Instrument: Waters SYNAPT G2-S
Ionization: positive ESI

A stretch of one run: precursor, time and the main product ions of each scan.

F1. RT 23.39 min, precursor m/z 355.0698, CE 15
ions <- data.frame(mz = c(133.0884, 157.1053, 182.0715, 192.9780, 198.1911, 200.1407, 239.1535, 248.9915, 250.9671, 252.9714, 266.9997, 267.9890, 268.0038, 270.1115, 275.9354, 281.0565, 284.1690, 294.9367, 294.9429, 296.1904, 296.2930, 318.3113, 324.9866, 325.9851, 326.9627, 326.9776, 327.0036, 327.2829, 339.9624, 340.0340, 340.2270, 341.0200, 348.1653, 355.0726),
  intensity = c(240, 208, 176, 264, 200, 296, 296, 128, 384, 128, 160, 112, 544, 376, 120, 112, 120, 159, 299, 152, 320, 216, 736, 232, 168, 376, 120, 128, 240, 128, 120, 1000, 208, 192))

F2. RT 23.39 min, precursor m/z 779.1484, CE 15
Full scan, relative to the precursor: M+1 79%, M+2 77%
ions <- data.frame(mz = c(109.0990, 149.0446, 163.0875, 176.0072, 261.1598, 271.1567, 282.0457, 298.9091, 303.2679, 312.3008, 351.8407, 358.0598, 366.3793, 367.1819, 397.1178, 453.3887, 457.3996, 468.1316, 473.3305, 487.7187, 499.1530, 499.1832, 521.4642, 545.0386, 566.7475, 572.7056, 667.5844, 673.0526, 674.8403, 693.3831, 704.6153, 760.5413, 764.5607, 766.8167, 773.3727, 779.1409),
  intensity = c(32, 37, 42, 33, 29, 70, 32, 49, 32, 35, 32, 30, 34, 27, 27, 37, 27, 44, 444, 30, 42, 50, 34, 39, 55, 29, 35, 45, 74, 49, 39, 29, 35, 34, 34, 1000))

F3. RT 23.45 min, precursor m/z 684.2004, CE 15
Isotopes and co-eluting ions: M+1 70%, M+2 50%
ions <- data.frame(mz = c(147.0651, 148.0704, 149.0447, 207.0329, 208.0329, 209.0105, 221.0839, 222.0871, 223.0869, 225.0424, 250.9680, 257.0459, 266.9974, 268.9960, 281.0498, 282.0478, 282.0554, 324.9866, 325.9875, 341.0178, 342.0167, 343.0146, 355.0675, 356.0698, 357.0626, 357.0699, 359.0241, 400.9754, 400.9843, 402.9817, 429.0868, 430.0745, 430.0847, 430.0936, 431.0852, 684.2018),
  intensity = c(178, 28, 57, 377, 84, 34, 327, 55, 28, 30, 26, 26, 241, 30, 198, 43, 39, 189, 40, 1000, 292, 128, 431, 144, 45, 51, 76, 37, 79, 77, 471, 31, 108, 115, 160, 159))

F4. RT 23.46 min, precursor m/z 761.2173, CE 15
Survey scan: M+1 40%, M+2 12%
ions <- data.frame(mz = c(147.0662, 148.0673, 207.0324, 208.0357, 221.0858, 223.0857, 226.0412, 267.0009, 268.0039, 268.9994, 281.0526, 282.0515, 283.0465, 283.0541, 284.0454, 284.0541, 324.9915, 326.9670, 327.9635, 341.0128, 341.0225, 342.0173, 343.0148, 344.0089, 344.0236, 345.0137, 355.0641, 357.0674, 416.0396, 417.0378, 429.0836, 431.0891, 504.0993, 505.1024, 506.1096, 761.2151),
  intensity = c(315, 98, 288, 100, 453, 117, 97, 176, 113, 102, 1000, 650, 395, 257, 111, 135, 96, 195, 109, 187, 161, 195, 329, 105, 85, 92, 88, 201, 99, 172, 109, 93, 135, 94, 126, 179))

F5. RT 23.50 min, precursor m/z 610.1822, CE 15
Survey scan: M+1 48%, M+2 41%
ions <- data.frame(mz = c(128.9358, 147.0645, 149.0470, 155.9582, 221.0863, 222.0840, 223.0838, 256.8828, 259.2541, 265.0215, 266.9984, 267.1163, 267.9932, 268.0039, 268.9984, 277.0812, 281.0505, 282.0490, 282.0556, 293.9161, 326.9579, 326.9687, 330.3304, 355.0706, 356.0625, 356.0714, 357.0626, 357.0712, 362.9821, 400.9865, 401.9806, 402.9857, 415.0400, 438.9377, 538.5865, 582.0295),
  intensity = c(53, 214, 55, 53, 415, 249, 116, 55, 81, 85, 814, 58, 83, 102, 105, 60, 407, 168, 61, 75, 73, 129, 60, 1000, 82, 274, 157, 113, 54, 309, 89, 107, 98, 54, 62, 76))

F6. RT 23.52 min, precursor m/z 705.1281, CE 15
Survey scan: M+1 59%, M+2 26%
ions <- data.frame(mz = c(160.9030, 176.8723, 214.1388, 227.1985, 245.1132, 266.7540, 276.8171, 283.2611, 284.8701, 302.9162, 312.3259, 313.2737, 342.8439, 399.2572, 411.3544, 422.7193, 431.0855, 442.2615, 447.4800, 451.3206, 451.3800, 485.1815, 571.7178, 574.6348, 634.3040, 638.2578, 661.5917, 670.5387, 683.2028, 683.8951, 686.7264, 687.4635, 689.5209, 692.5605, 703.4508, 705.1287),
  intensity = c(39, 35, 44, 74, 51, 41, 41, 46, 35, 34, 35, 49, 41, 32, 69, 39, 34, 46, 52, 37, 32, 32, 34, 101, 39, 32, 32, 42, 47, 93, 111, 62, 41, 52, 37, 1000))

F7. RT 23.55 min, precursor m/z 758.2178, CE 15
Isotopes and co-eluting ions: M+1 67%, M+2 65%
ions <- data.frame(mz = c(147.0650, 147.0696, 149.0464, 207.0312, 207.0386, 221.0845, 223.0844, 265.0181, 267.0013, 281.0515, 282.0512, 283.0453, 283.0499, 324.9886, 326.9625, 326.9693, 327.9658, 341.0169, 342.0165, 343.0113, 355.0674, 356.0666, 356.0757, 400.9832, 415.0359, 416.0324, 416.0422, 417.0302, 429.0847, 429.0963, 430.0850, 503.1012, 504.1047, 505.1072, 708.2441, 758.2151),
  intensity = c(261, 54, 70, 178, 33, 353, 43, 74, 139, 1000, 281, 54, 97, 61, 86, 61, 41, 436, 140, 84, 223, 39, 31, 39, 140, 50, 32, 41, 110, 33, 44, 75, 47, 40, 36, 144))

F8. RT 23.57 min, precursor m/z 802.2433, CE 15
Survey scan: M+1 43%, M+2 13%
ions <- data.frame(mz = c(112.8959, 156.1750, 211.1631, 301.8334, 305.0495, 341.2926, 349.2683, 366.7917, 387.3545, 420.7615, 462.3059, 462.3649, 472.8358, 482.3470, 497.1729, 514.7322, 520.3456, 544.7559, 588.0107, 594.5070, 612.5107, 614.3416, 618.2314, 635.7710, 665.4230, 709.4116, 723.4319, 733.4225, 739.5889, 743.0779, 760.4852, 765.4224, 773.9301, 785.6316, 800.5691, 800.6505),
  intensity = c(417, 1000, 153, 132, 139, 139, 139, 215, 201, 139, 139, 174, 181, 361, 299, 160, 215, 146, 167, 167, 181, 222, 160, 194, 500, 146, 160, 271, 194, 194, 333, 167, 139, 181, 188, 167))

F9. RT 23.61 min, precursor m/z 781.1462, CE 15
ions <- data.frame(mz = c(147.0681, 153.0535, 182.1543, 200.1033, 223.2046, 227.2052, 264.7589, 276.8209, 321.7867, 323.1958, 350.2866, 366.6953, 395.9321, 415.9102, 481.3470, 485.5374, 492.8036, 495.2411, 499.1476, 509.4637, 523.4665, 524.4672, 524.4776, 551.4976, 562.3402, 565.5131, 576.7496, 577.1235, 582.4282, 636.5925, 651.5630, 679.4865, 691.3188, 729.5899, 779.1613, 781.1445),
  intensity = c(166, 113, 120, 132, 166, 223, 137, 160, 235, 109, 240, 114, 120, 126, 120, 292, 132, 223, 137, 309, 114, 160, 109, 109, 120, 137, 109, 172, 126, 183, 177, 206, 120, 200, 177, 1000))

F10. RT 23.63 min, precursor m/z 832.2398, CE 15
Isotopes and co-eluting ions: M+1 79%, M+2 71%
ions <- data.frame(mz = c(147.0654, 149.0442, 207.0311, 208.0382, 221.0835, 222.0850, 223.0666, 223.8247, 225.0404, 266.9988, 267.9993, 268.9957, 281.0512, 282.0504, 283.0482, 299.0608, 324.9831, 326.9657, 328.9641, 341.0182, 342.0170, 355.0692, 356.0686, 357.0675, 357.0758, 400.9868, 401.9875, 415.0349, 416.0389, 429.0893, 430.0851, 431.0867, 489.0506, 503.1045, 504.1081, 832.2383),
  intensity = c(216, 27, 136, 42, 373, 94, 25, 29, 47, 271, 82, 46, 645, 212, 99, 30, 37, 97, 45, 226, 99, 1000, 328, 120, 31, 62, 30, 66, 28, 103, 31, 25, 45, 56, 48, 186))

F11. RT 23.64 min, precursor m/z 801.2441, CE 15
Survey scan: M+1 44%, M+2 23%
ions <- data.frame(mz = c(114.8923, 143.0873, 165.0465, 176.8783, 177.1138, 193.1867, 203.9474, 204.0616, 228.1617, 336.7121, 341.6510, 344.7071, 372.6624, 382.0458, 418.0405, 443.1856, 472.8921, 483.1805, 509.3399, 549.3333, 564.0060, 568.5394, 577.5068, 579.1118, 600.6759, 649.6225, 661.3109, 697.7247, 702.8354, 718.7943, 736.3036, 763.3591, 765.3829, 784.8479, 788.4102, 792.7581),
  intensity = c(145, 139, 157, 186, 253, 139, 193, 193, 133, 1000, 139, 452, 295, 169, 151, 139, 151, 193, 193, 163, 193, 139, 157, 199, 139, 181, 265, 458, 139, 151, 205, 145, 157, 139, 265, 608))

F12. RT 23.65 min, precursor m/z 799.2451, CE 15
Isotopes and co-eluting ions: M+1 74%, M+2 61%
ions <- data.frame(mz = c(112.8982, 176.8783, 177.9089, 184.0743, 252.0249, 258.8778, 265.2384, 287.2811, 350.2238, 355.0654, 388.9564, 398.6631, 418.7652, 442.7273, 444.3670, 479.6707, 486.6707, 500.1553, 508.7441, 511.4193, 531.4511, 547.3329, 618.1613, 619.1148, 668.4694, 670.5506, 727.2227, 735.3352, 738.6957, 740.9188, 752.8812, 765.7786, 772.6379, 774.6500, 781.4991, 792.5807),
  intensity = c(570, 510, 531, 735, 714, 388, 653, 428, 653, 428, 408, 469, 633, 918, 592, 653, 388, 571, 653, 428, 388, 408, 469, 775, 1000, 754, 388, 510, 449, 428, 408, 694, 612, 408, 490, 388))

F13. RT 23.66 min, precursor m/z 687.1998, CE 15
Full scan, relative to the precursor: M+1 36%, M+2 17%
ions <- data.frame(mz = c(147.0654, 148.0666, 149.0638, 207.0337, 208.0322, 209.0321, 221.0822, 222.0848, 223.0802, 225.0473, 266.9992, 267.9970, 281.0479, 287.0110, 326.9774, 341.0131, 341.0226, 342.0177, 343.0072, 343.0169, 344.0162, 355.0694, 356.0724, 357.0619, 357.0701, 358.0690, 402.9821, 404.9801, 414.3261, 429.0893, 430.0760, 430.0855, 431.0826, 432.0937, 583.0982, 687.1964),
  intensity = c(291, 265, 129, 195, 150, 448, 676, 181, 323, 181, 519, 129, 429, 148, 124, 569, 407, 665, 289, 1000, 833, 183, 157, 191, 284, 193, 341, 157, 133, 343, 114, 152, 846, 434, 117, 328))

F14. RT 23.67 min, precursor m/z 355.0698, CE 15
ions <- data.frame(mz = c(119.0835, 132.0666, 171.1128, 174.1884, 176.8769, 186.9935, 187.1709, 201.1633, 224.2205, 244.1714, 250.9623, 250.9672, 266.9986, 267.9977, 268.9736, 268.9995, 296.9138, 313.9473, 324.9807, 326.9629, 327.0063, 328.0039, 339.1812, 339.7572, 341.0147, 351.1364),
  intensity = c(204, 194, 167, 231, 130, 231, 278, 139, 426, 296, 582, 184, 833, 176, 472, 370, 167, 204, 1000, 176, 157, 231, 602, 537, 176, 278))

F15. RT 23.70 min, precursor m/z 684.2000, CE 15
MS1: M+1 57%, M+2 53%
ions <- data.frame(mz = c(147.0657, 148.0679, 149.0444, 207.0331, 208.0325, 221.0838, 222.0852, 223.0788, 225.0458, 265.0188, 266.9976, 267.9973, 281.0522, 282.0518, 283.0492, 299.0612, 324.9854, 325.9820, 341.0182, 342.0192, 343.0126, 343.0211, 344.0146, 355.0693, 356.0697, 356.0770, 357.0618, 357.0709, 400.9853, 402.9781, 429.0871, 430.0768, 430.0887, 431.0819, 431.0925, 684.1995),
  intensity = c(266, 70, 42, 304, 77, 377, 93, 33, 46, 32, 286, 73, 248, 89, 60, 37, 157, 48, 1000, 502, 135, 78, 38, 387, 128, 54, 43, 41, 70, 33, 524, 40, 265, 66, 44, 122))

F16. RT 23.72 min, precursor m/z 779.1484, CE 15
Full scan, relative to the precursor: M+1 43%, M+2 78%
ions <- data.frame(mz = c(133.0858, 237.2217, 255.2342, 269.0170, 311.2963, 325.0684, 342.0220, 359.1710, 398.8072, 399.8977, 458.7201, 473.9308, 489.3493, 508.3445, 509.4410, 509.4509, 511.5594, 512.2915, 521.4327, 521.4541, 523.4514, 523.4794, 525.7653, 548.5756, 549.4888, 557.5667, 579.0792, 600.8379, 661.6491, 719.4756, 721.4999, 725.8713, 730.5094, 762.5684, 762.7190, 779.1509),
  intensity = c(47, 32, 41, 94, 42, 71, 32, 42, 37, 34, 32, 58, 49, 62, 64, 38, 41, 34, 83, 135, 34, 80, 45, 67, 34, 41, 37, 73, 78, 42, 37, 37, 41, 47, 36, 1000))

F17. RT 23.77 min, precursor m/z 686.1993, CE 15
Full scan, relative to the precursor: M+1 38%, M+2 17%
ions <- data.frame(mz = c(147.0648, 149.0446, 207.0326, 208.0327, 209.0284, 221.0850, 222.0816, 223.0797, 266.9995, 268.0002, 268.9970, 281.0513, 282.0498, 324.9806, 325.9848, 326.9846, 341.0179, 342.0133, 342.0217, 343.0163, 344.0174, 344.0301, 355.0633, 355.0740, 356.0700, 357.0718, 400.9793, 401.9838, 402.9754, 429.0866, 430.0833, 430.0945, 431.0836, 431.0954, 432.0821, 686.2026),
  intensity = c(316, 135, 594, 216, 155, 432, 187, 216, 273, 254, 190, 471, 129, 86, 104, 157, 1000, 368, 403, 682, 161, 128, 144, 161, 295, 432, 123, 267, 139, 511, 274, 248, 415, 105, 180, 181))

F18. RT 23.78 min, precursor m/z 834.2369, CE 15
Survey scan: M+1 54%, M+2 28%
ions <- data.frame(mz = c(147.0651, 149.0466, 207.0316, 221.0832, 222.0844, 223.0815, 266.9965, 267.0032, 268.0054, 281.0507, 282.0497, 283.0487, 284.0495, 300.0594, 319.1494, 326.9668, 327.9655, 341.0162, 342.0122, 342.0190, 343.0101, 343.0187, 355.0701, 356.0713, 357.0656, 357.0780, 358.0698, 400.9834, 415.0323, 417.0322, 429.0828, 430.0902, 505.0945, 753.4877, 834.2274, 834.2430),
  intensity = c(97, 189, 145, 399, 184, 158, 116, 107, 75, 896, 290, 306, 70, 64, 48, 46, 70, 251, 77, 215, 57, 163, 1000, 482, 437, 83, 102, 46, 81, 62, 73, 81, 69, 45, 49, 139))

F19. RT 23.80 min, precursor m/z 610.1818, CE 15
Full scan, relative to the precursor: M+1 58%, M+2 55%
ions <- data.frame(mz = c(113.0955, 113.1088, 147.0645, 207.0288, 208.0362, 221.0834, 221.0898, 222.0859, 223.0797, 248.9863, 250.9647, 251.9644, 265.0196, 266.9979, 267.0033, 267.9935, 268.0013, 268.9988, 281.0479, 281.0548, 282.0494, 283.0457, 326.9630, 339.0576, 341.0202, 355.0688, 356.0700, 357.0599, 357.0708, 384.9493, 400.9804, 401.9872, 402.9774, 415.0391, 509.2827, 610.1794),
  intensity = c(69, 100, 84, 130, 79, 501, 139, 80, 154, 64, 62, 71, 68, 841, 272, 87, 127, 219, 379, 207, 104, 109, 108, 71, 100, 1000, 538, 113, 148, 102, 270, 181, 115, 76, 62, 80))

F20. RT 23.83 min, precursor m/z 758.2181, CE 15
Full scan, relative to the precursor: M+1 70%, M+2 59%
ions <- data.frame(mz = c(147.0654, 148.0678, 149.0440, 207.0319, 208.0382, 209.0316, 221.0854, 222.0853, 265.0157, 265.0218, 266.9969, 267.9987, 281.0508, 282.0521, 283.0487, 324.9875, 326.9656, 327.9622, 341.0167, 342.0169, 343.0104, 343.0203, 355.0698, 356.0695, 415.0332, 415.0421, 416.0373, 416.0443, 417.0327, 429.0880, 430.0881, 431.0801, 503.1029, 504.1043, 505.1069, 758.2219),
  intensity = c(233, 32, 49, 183, 32, 28, 256, 59, 28, 32, 124, 48, 1000, 180, 116, 54, 119, 46, 412, 135, 70, 49, 203, 88, 95, 50, 29, 41, 49, 175, 42, 30, 106, 37, 73, 137))

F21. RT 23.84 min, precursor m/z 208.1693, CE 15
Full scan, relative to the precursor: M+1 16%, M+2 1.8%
ions <- data.frame(mz = c(109.0648, 110.0609, 122.0601, 126.9916, 136.0732, 138.0953, 148.0725, 148.0788, 149.0833, 151.0992, 151.1248, 152.1025, 153.1400, 156.9470, 162.0936, 162.1941, 163.0952, 163.1010, 164.0513, 165.1166, 168.8295, 174.0296, 176.1058, 176.8894, 177.1149, 178.1009, 178.1227, 179.1199, 179.1259, 184.9207, 192.1383, 192.2338, 193.1453, 194.1493, 204.0083, 208.1704),
  intensity = c(16, 18, 23, 34, 13, 18, 35, 31, 16, 23, 19, 14, 22, 11, 76, 13, 33, 39, 11, 42, 19, 10, 131, 12, 123, 11, 307, 14, 31, 26, 784, 10, 623, 107, 15, 1000))

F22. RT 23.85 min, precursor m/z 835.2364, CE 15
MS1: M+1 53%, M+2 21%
ions <- data.frame(mz = c(147.0641, 207.0295, 208.0323, 209.0276, 221.0838, 222.0820, 223.0813, 266.9954, 268.0000, 268.9959, 281.0495, 282.0491, 282.0556, 283.0453, 283.0548, 284.0460, 328.9608, 341.0182, 342.0197, 343.0160, 344.0211, 355.0703, 356.0645, 356.0745, 357.0673, 357.0780, 358.0639, 359.0655, 400.9876, 402.9910, 415.0372, 429.0908, 431.0942, 432.0827, 549.5640, 835.2343),
  intensity = c(237, 174, 121, 130, 647, 123, 209, 213, 115, 199, 707, 271, 156, 247, 249, 169, 126, 396, 247, 281, 135, 1000, 220, 392, 634, 132, 179, 131, 176, 92, 128, 90, 120, 92, 397, 324))

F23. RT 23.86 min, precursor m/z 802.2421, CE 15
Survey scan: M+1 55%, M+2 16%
ions <- data.frame(mz = c(111.0917, 149.1126, 194.8768, 212.2090, 228.8186, 256.2295, 307.9903, 317.1875, 364.1843, 365.2083, 377.3067, 383.2734, 390.0488, 418.3651, 418.6647, 456.2624, 488.0373, 491.0668, 499.1453, 507.4740, 511.4057, 549.3016, 562.6749, 651.6594, 665.4088, 703.3284, 723.4456, 728.2832, 731.0762, 733.4625, 739.3502, 758.5417, 776.6645, 796.5353, 797.6979, 800.6711),
  intensity = c(440, 720, 320, 660, 380, 500, 600, 480, 740, 600, 320, 400, 460, 560, 400, 320, 440, 360, 580, 460, 620, 320, 680, 979, 380, 360, 480, 320, 1000, 640, 720, 340, 400, 620, 600, 320))

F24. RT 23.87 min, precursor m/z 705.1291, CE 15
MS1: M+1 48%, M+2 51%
ions <- data.frame(mz = c(137.0968, 155.8072, 167.0687, 171.1342, 174.1828, 184.0712, 198.1828, 210.1472, 225.2165, 231.2103, 234.1058, 260.1413, 270.2462, 281.0472, 283.2611, 322.7611, 356.0700, 360.8439, 366.8117, 369.2776, 392.3524, 435.7729, 464.9412, 473.7288, 486.4786, 524.4729, 570.7720, 581.8601, 618.5468, 628.5119, 630.5681, 671.6626, 679.0342, 680.5746, 680.7896, 705.1320),
  intensity = c(70, 56, 52, 36, 46, 70, 32, 68, 32, 36, 38, 32, 62, 54, 73, 34, 36, 54, 42, 64, 38, 36, 50, 38, 34, 56, 56, 52, 79, 44, 117, 40, 46, 36, 42, 1000))

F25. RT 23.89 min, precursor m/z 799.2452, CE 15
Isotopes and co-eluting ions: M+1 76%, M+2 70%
ions <- data.frame(mz = c(105.0707, 125.9799, 129.0020, 173.0983, 319.7083, 330.6612, 333.1745, 334.7536, 341.0149, 385.2550, 418.4097, 424.3936, 433.7315, 442.9308, 446.1050, 477.2146, 501.7458, 511.2008, 552.7311, 556.8793, 561.5574, 577.5027, 580.7178, 585.7593, 610.8074, 619.8140, 641.5922, 646.7121, 660.9572, 662.0025, 665.9778, 667.2396, 682.9839, 717.2605, 732.0573, 773.5543),
  intensity = c(412, 614, 395, 623, 544, 623, 438, 412, 509, 430, 482, 430, 404, 456, 588, 404, 412, 544, 482, 518, 395, 404, 412, 518, 1000, 404, 395, 430, 737, 438, 456, 588, 395, 544, 395, 438))

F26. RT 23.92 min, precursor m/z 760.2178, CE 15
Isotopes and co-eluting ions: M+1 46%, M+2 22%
ions <- data.frame(mz = c(147.0647, 147.0699, 148.0686, 149.0444, 149.0619, 207.0327, 221.0844, 222.0871, 223.0865, 266.9988, 267.9991, 281.0510, 282.0506, 282.0594, 283.0482, 324.9893, 326.9661, 327.9636, 328.9602, 341.0172, 342.0160, 343.0152, 343.0221, 355.0680, 356.0750, 357.0714, 415.0310, 416.0286, 416.0377, 429.0851, 430.0839, 431.0841, 503.1045, 504.1093, 505.1013, 760.2209),
  intensity = c(278, 61, 99, 177, 74, 222, 193, 219, 87, 153, 99, 1000, 353, 155, 361, 62, 107, 99, 56, 339, 275, 115, 102, 152, 59, 94, 69, 83, 103, 106, 120, 109, 107, 141, 66, 231))

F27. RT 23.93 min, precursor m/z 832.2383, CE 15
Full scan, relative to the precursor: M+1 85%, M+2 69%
ions <- data.frame(mz = c(147.0660, 148.0654, 149.0436, 150.0461, 207.0328, 221.0837, 221.0896, 222.0855, 223.0838, 266.9981, 267.9990, 281.0511, 282.0533, 283.0464, 283.0548, 299.0642, 326.9617, 327.9626, 341.0174, 342.0158, 343.0150, 355.0694, 356.0676, 356.0754, 357.0646, 357.0760, 358.0687, 400.9790, 400.9896, 401.9834, 402.9904, 415.0346, 416.0398, 429.0878, 503.1069, 832.2358),
  intensity = c(146, 33, 61, 25, 156, 346, 61, 90, 25, 295, 77, 679, 160, 40, 34, 41, 135, 55, 158, 56, 27, 1000, 304, 101, 95, 62, 51, 36, 34, 30, 28, 166, 28, 82, 35, 104))

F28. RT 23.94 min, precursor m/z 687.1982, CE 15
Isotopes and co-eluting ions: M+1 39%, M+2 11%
ions <- data.frame(mz = c(147.0670, 149.0622, 207.0323, 221.0859, 222.0862, 227.0403, 265.0214, 266.9962, 268.9929, 283.0472, 296.1035, 325.9854, 326.9826, 327.9627, 341.0175, 341.0337, 342.0191, 343.0114, 343.0214, 344.0128, 344.7446, 355.0670, 356.0698, 357.0711, 358.0688, 398.4150, 401.9845, 402.9779, 403.9804, 429.0909, 430.0841, 430.0997, 431.0785, 431.0879, 432.0950, 687.2031),
  intensity = c(433, 286, 388, 628, 588, 229, 193, 431, 460, 224, 180, 240, 215, 232, 496, 149, 485, 1000, 627, 201, 155, 406, 339, 288, 174, 197, 200, 177, 346, 189, 301, 279, 354, 654, 170, 157))

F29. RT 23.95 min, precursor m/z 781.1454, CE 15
ions <- data.frame(mz = c(115.0775, 144.0773, 177.1167, 177.9161, 281.0514, 285.0478, 357.0574, 419.2178, 457.3488, 495.6011, 499.1182, 504.8444, 509.4363, 509.4564, 523.4268, 523.4689, 524.4644, 538.4890, 555.7775, 578.7733, 579.5344, 604.5846, 638.6401, 649.6459, 671.8757, 681.3688, 682.5323, 689.0698, 699.1566, 708.5350, 717.5074, 717.6830, 747.4993, 779.4904, 781.1431),
  intensity = c(63, 122, 87, 69, 102, 69, 99, 75, 99, 60, 105, 60, 60, 63, 72, 105, 75, 75, 90, 93, 81, 96, 72, 84, 69, 57, 60, 60, 75, 60, 93, 78, 81, 72, 1000))

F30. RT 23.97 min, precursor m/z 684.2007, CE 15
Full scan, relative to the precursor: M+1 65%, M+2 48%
ions <- data.frame(mz = c(147.0652, 148.0702, 149.0449, 207.0316, 208.0334, 209.0343, 221.0848, 222.0878, 223.0842, 225.0424, 266.9987, 268.0014, 268.9998, 281.0505, 282.0515, 285.0110, 324.9885, 325.9825, 325.9924, 326.9845, 341.0174, 342.0178, 343.0143, 355.0685, 356.0680, 357.0678, 359.0265, 400.9831, 401.9837, 429.0869, 430.0792, 430.0919, 431.0780, 431.0854, 431.0997, 684.2007),
  intensity = c(157, 27, 45, 251, 71, 28, 306, 77, 53, 32, 217, 59, 36, 218, 53, 26, 92, 34, 27, 24, 1000, 255, 145, 248, 117, 57, 22, 88, 44, 357, 39, 152, 25, 65, 35, 88))

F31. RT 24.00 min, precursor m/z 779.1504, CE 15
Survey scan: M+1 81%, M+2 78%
ions <- data.frame(mz = c(107.0857, 112.8966, 160.8040, 175.1792, 247.3116, 259.1521, 283.2578, 306.6731, 311.0813, 318.8865, 356.8797, 374.7077, 411.7778, 464.0031, 476.4024, 509.4334, 509.4499, 509.4597, 526.6669, 530.6416, 535.4789, 537.4860, 537.4955, 599.1072, 622.4672, 639.4294, 678.5814, 689.4091, 710.9252, 726.9579, 735.0712, 752.7869, 752.9871, 764.3912, 779.1464, 779.1619),
  intensity = c(42, 75, 32, 35, 80, 45, 33, 65, 55, 33, 32, 47, 35, 67, 58, 118, 75, 46, 42, 33, 38, 71, 38, 35, 35, 55, 33, 56, 44, 48, 47, 33, 39, 36, 1000, 326))

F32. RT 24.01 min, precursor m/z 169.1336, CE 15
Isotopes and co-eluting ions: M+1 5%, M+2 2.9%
ions <- data.frame(mz = c(150.0409),
  intensity = c(1000))

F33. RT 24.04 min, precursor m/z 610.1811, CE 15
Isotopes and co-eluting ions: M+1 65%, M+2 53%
ions <- data.frame(mz = c(147.0656, 149.0437, 149.0490, 171.0796, 207.0266, 221.0811, 221.0875, 222.0878, 223.0812, 250.9646, 265.0164, 267.0000, 267.9920, 267.9969, 268.9820, 268.9994, 279.1530, 281.0511, 282.0460, 282.0519, 283.0478, 326.9617, 326.9699, 328.9582, 355.0690, 355.2538, 356.0668, 356.0800, 357.0621, 357.0710, 400.9856, 401.9783, 401.9957, 402.9807, 416.0290, 610.1902),
  intensity = c(191, 33, 59, 155, 38, 166, 343, 125, 47, 82, 45, 684, 41, 122, 59, 115, 30, 458, 32, 32, 46, 46, 79, 73, 1000, 30, 224, 33, 174, 107, 220, 65, 30, 122, 32, 45))

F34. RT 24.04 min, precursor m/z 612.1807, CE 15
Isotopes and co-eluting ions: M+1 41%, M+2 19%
ions <- data.frame(mz = c(147.0668, 149.0605, 200.1438, 207.0339, 221.0858, 222.0860, 224.0776, 250.9694, 265.0215, 267.0006, 268.0017, 268.9951, 277.1980, 281.0494, 283.0488, 290.1778, 326.9602, 327.9680, 328.9549, 341.0392, 355.0588, 355.0695, 355.0791, 356.0706, 357.0661, 357.0746, 358.0662, 359.0604, 400.9796, 400.9929, 402.9791, 402.9850, 403.9819, 443.3428, 597.1962, 612.1815),
  intensity = c(249, 156, 96, 133, 408, 354, 122, 141, 221, 1000, 94, 654, 94, 330, 139, 96, 153, 246, 132, 96, 95, 363, 99, 571, 277, 290, 99, 110, 102, 105, 177, 317, 266, 102, 133, 161))

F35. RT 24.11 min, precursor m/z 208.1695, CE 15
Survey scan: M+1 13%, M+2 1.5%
ions <- data.frame(mz = c(106.0637, 109.0618, 113.8664, 118.0648, 121.0735, 122.0869, 123.0683, 129.0421, 135.0673, 135.0906, 135.1155, 136.1131, 137.0831, 138.0899, 148.0769, 149.0825, 150.0879, 151.1009, 154.1236, 162.0898, 163.0931, 163.0980, 165.1136, 167.0920, 176.1067, 177.1167, 178.1232, 179.1255, 179.1319, 179.1557, 180.1751, 192.1385, 193.1453, 193.1694, 194.1494, 208.1700),
  intensity = c(16, 13, 24, 18, 15, 20, 24, 15, 27, 14, 15, 14, 23, 19, 37, 21, 35, 19, 16, 126, 16, 39, 62, 24, 295, 54, 388, 32, 16, 19, 14, 894, 319, 15, 75, 1000))

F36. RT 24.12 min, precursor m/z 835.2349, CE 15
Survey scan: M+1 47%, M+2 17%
ions <- data.frame(mz = c(147.0672, 149.0445, 149.0620, 207.0290, 208.0292, 209.0284, 221.0811, 221.0888, 222.0790, 222.0854, 223.0818, 266.9931, 267.0011, 269.0009, 281.0504, 281.0573, 282.0504, 283.0486, 341.0195, 342.0164, 343.0148, 355.0720, 356.0662, 356.0754, 357.0636, 357.0725, 358.0669, 360.0624, 402.9853, 417.0348, 430.0844, 431.0901, 489.0574, 579.1240, 828.2911, 835.2373),
  intensity = c(211, 103, 105, 108, 95, 171, 183, 144, 127, 321, 296, 126, 250, 299, 565, 253, 266, 541, 249, 293, 359, 1000, 593, 256, 294, 423, 158, 106, 115, 107, 197, 136, 103, 104, 95, 280))

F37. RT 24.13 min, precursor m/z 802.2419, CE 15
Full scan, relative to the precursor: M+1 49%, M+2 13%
ions <- data.frame(mz = c(112.8959, 115.1268, 125.0019, 139.0490, 176.8754, 227.1254, 259.7969, 306.9595, 311.2538, 311.2629, 350.8448, 369.1182, 389.0968, 430.9731, 445.2785, 445.3744, 445.4088, 467.4621, 478.4446, 481.0375, 562.4951, 564.4969, 568.5400, 627.1103, 653.4811, 665.4072, 691.8992, 695.5024, 718.5054, 725.2899, 730.1237, 753.0501, 757.5430, 778.4432, 778.7337, 796.8080),
  intensity = c(219, 537, 317, 281, 280, 256, 219, 207, 293, 342, 244, 293, 207, 305, 293, 207, 390, 402, 598, 207, 293, 256, 329, 317, 317, 317, 427, 256, 244, 232, 451, 402, 219, 232, 317, 1000))

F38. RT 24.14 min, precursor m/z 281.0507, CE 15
ions <- data.frame(mz = c(107.0518, 132.0836, 132.9225, 137.0691, 152.1059, 178.1187, 179.0047, 179.9874, 179.9991, 180.1018, 186.1020, 190.9990, 198.9516, 201.0504, 202.0466, 202.0528, 205.0148, 207.0161, 208.1662, 219.0793, 222.2209, 222.9406, 226.1423, 238.2219, 239.1416, 240.9871, 248.9845, 249.9942, 250.9677, 251.9731, 264.1985, 265.0219, 266.9996, 267.0180, 267.9984, 268.9759),
  intensity = c(286, 477, 220, 253, 253, 452, 408, 240, 198, 309, 309, 529, 452, 309, 235, 278, 264, 342, 320, 286, 518, 452, 320, 419, 264, 452, 220, 540, 970, 419, 242, 705, 760, 209, 211, 1000))

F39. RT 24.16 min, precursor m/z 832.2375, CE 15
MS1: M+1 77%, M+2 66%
ions <- data.frame(mz = c(147.0664, 207.0313, 208.0315, 221.0841, 222.0898, 223.0815, 245.9395, 266.9974, 267.9985, 268.9962, 281.0516, 282.0514, 283.0518, 324.9832, 326.9658, 327.9646, 341.0167, 342.0185, 343.0099, 355.0688, 356.0714, 357.0668, 358.0672, 400.9850, 415.0356, 416.0338, 419.1449, 429.0928, 430.0869, 431.0877, 489.0520, 503.1025, 505.1003, 750.6727, 832.2266, 832.2421),
  intensity = c(142, 179, 41, 488, 75, 29, 25, 294, 106, 52, 582, 174, 49, 31, 93, 36, 225, 34, 65, 1000, 323, 248, 32, 119, 142, 57, 37, 58, 38, 27, 43, 45, 26, 29, 63, 136))

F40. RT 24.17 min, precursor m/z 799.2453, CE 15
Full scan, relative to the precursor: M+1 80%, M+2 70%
ions <- data.frame(mz = c(112.8960, 117.0950, 167.0772, 184.0738, 187.1139, 196.8671, 223.8320, 264.2686, 288.1333, 293.0963, 394.8588, 430.0980, 434.2231, 446.2857, 470.3409, 474.8446, 504.7260, 509.4146, 510.4658, 530.4501, 532.5101, 574.8345, 576.7876, 593.4256, 595.8669, 598.1822, 636.4680, 655.1655, 677.0153, 698.1564, 703.1664, 731.2238, 734.5388, 752.5167, 756.0455, 774.6588),
  intensity = c(468, 279, 328, 1000, 430, 430, 570, 494, 291, 354, 532, 418, 443, 279, 734, 405, 279, 456, 430, 279, 342, 418, 316, 570, 279, 329, 443, 279, 291, 481, 342, 279, 392, 583, 456, 607))
